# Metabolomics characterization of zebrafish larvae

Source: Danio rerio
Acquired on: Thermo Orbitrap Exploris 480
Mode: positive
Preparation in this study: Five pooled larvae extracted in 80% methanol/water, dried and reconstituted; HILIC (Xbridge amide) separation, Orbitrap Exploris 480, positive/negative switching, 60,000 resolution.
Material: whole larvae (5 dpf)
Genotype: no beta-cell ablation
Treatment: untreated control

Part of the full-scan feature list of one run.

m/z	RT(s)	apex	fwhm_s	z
756.554	342	3.5e6	27	1
783.571	342	2.7e6	35	-
89.620	342	1.5e6	22	-
238.106	342	1.4e6	24	-
166.072	342	1.3e6	28	-
790.575	342	1.3e6	39	1
114.066	342	1.1e6	22	-
175.062	347	1.4e6	25	-
165.060	347	1.2e6	29	-
188.067	347	8.4e5	20	-
705.588	355	1.7e6	29	1
89.620	355	1.6e6	5	-
808.577	361	7.2e6	41	-
741.591	361	2.9e6	13	1
833.589	361	2.8e6	46	-
758.569	361	2.1e6	41	1
85.076	361	1.7e6	2	-
98.071	361	1.2e6	3	-
89.731	361	8.6e5	27	-
81.045	364	2.0e6	17	-
296.099	364	1.6e6	4	-
806.569	365	4.5e7	43	1
832.585	365	5.2e6	45	-
764.522	365	3.0e6	37	1
809.581	365	1.6e6	42	-
732.554	365	1.4e6	37	-
830.569	365	1.3e6	4	1
834.593	365	9.1e5	45	-
706.539	365	8.9e5	26	1
89.731	365	8.9e5	13	-
794.567	365	8.6e5	41	-
224.114	370	1.4e6	14	1
504.172	372	4.2e6	4	1
220.118	372	5.6e7	3	1
230.145	372	1.5e7	3	-
214.065	372	1.2e7	5	1
242.100	372	2.6e6	3	1
229.142	372	2.3e6	3	-
231.170	372	1.9e6	8	1
202.107	372	1.6e6	3	1
